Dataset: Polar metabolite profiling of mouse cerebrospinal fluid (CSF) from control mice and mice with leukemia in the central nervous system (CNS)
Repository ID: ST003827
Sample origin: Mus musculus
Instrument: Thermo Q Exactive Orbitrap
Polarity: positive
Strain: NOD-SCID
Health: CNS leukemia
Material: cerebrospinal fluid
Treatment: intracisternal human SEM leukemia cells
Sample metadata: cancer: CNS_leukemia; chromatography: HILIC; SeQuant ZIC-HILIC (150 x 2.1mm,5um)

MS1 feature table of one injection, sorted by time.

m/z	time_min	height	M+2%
256.262	1.88	5.8e5	-
302.195	1.88	5.6e5	-
297.132	1.88	4.9e5	-
314.195	1.88	4.9e5	-
205.158	1.88	4.7e5	-
265.179	1.88	4.6e5	-
434.311	1.88	4.4e5	-
374.203	1.88	4.4e5	-
171.138	1.88	4.4e5	-
123.080	1.88	4.3e5	-
320.169	1.88	4.0e5	-
123.117	1.88	3.3e5	-
267.194	1.88	3.1e5	-
534.269	1.88	3.0e5	-
585.315	1.88	2.9e5	-
228.195	1.90	1.9e6	-
228.232	1.90	1.6e6	-
549.976	1.90	1.1e6	-
337.104	1.90	9.1e5	-
571.958	1.90	7.6e5	-
395.035	1.90	7.0e5	-
269.137	1.90	6.6e5	-
345.273	1.90	5.3e5	-
428.283	1.90	4.8e5	-
340.247	1.90	4.5e5	-
740.462	1.90	4.0e5	-
226.179	1.90	3.5e5	-
277.236	1.90	2.9e5	-
237.184	1.90	2.8e5	-
335.220	1.90	2.7e5	-
334.185	1.90	2.7e5	-
300.216	1.93	1.4e6	-
191.164	1.93	1.3e6	-
652.410	1.93	1.3e6	-
309.226	1.93	1.2e6	-
308.104	1.93	9.8e5	-
158.154	1.93	9.7e5	-
284.221	1.93	7.1e5	-
209.153	1.93	6.9e5	-
270.242	1.93	6.5e5	-
380.278	1.93	6.0e5	-
606.368	1.93	5.9e5	-
373.182	1.93	5.4e5	-
892.975	1.93	5.2e5	-
284.184	1.93	4.0e5	-
398.099	1.96	2.5e6	-
192.138	1.96	2.3e6	-
274.110	1.96	1.9e6	-
372.222	1.96	1.6e6	-
490.242	1.96	7.6e5	-
113.060	1.96	7.6e5	-
696.435	1.96	7.3e5	-
289.150	1.96	6.7e5	-
608.384	1.98	2.1e6	-
378.986	1.98	2.0e6	-
328.196	1.98	1.9e6	-
238.057	1.98	1.1e6	-
674.325	1.98	1.0e6	-
202.118	1.98	9.0e5	-
223.088	1.98	8.7e5	-
72.477	1.98	8.5e5	-
72.476	1.98	6.2e5	-
284.169	2.01	2.2e6	-
546.268	2.01	2.1e6	-
252.078	2.01	1.6e6	-
348.064	2.01	1.3e6	-
238.133	2.04	1.5e6	-
210.148	2.04	1.3e6	-
379.123	2.04	1.0e6	-
462.211	2.04	9.7e5	-
343.295	2.06	1.5e6	-
266.094	2.06	1.2e6	-
168.081	2.06	8.1e5	-
239.994	2.09	2.1e6	-
167.007	2.09	1.5e6	-
191.043	2.09	1.3e6	-
393.208	2.09	8.1e5	-
226.179	2.12	2.5e6	-
141.010	2.12	1.9e6	-
138.994	2.12	1.8e6	-
154.023	2.12	1.6e6	-
143.085	2.12	1.4e6	-
244.189	2.12	1.4e6	-
616.283	2.12	1.0e6	-
91.697	2.12	7.6e5	-
143.007	2.12	7.1e5	-
169.042	2.12	6.9e5	-
289.109	2.14	2.4e6	-
326.114	2.14	2.3e6	-
238.066	2.14	2.2e6	-
221.169	2.14	1.8e6	-
248.083	2.14	1.8e6	-
267.115	2.14	1.5e6	-
349.182	2.14	1.3e6	-
699.224	2.17	2.4e6	-
573.192	2.17	2.4e6	-
165.028	2.17	1.9e6	-
129.069	2.17	1.7e6	-
238.143	2.17	1.5e6	-
516.007	2.17	1.4e6	-
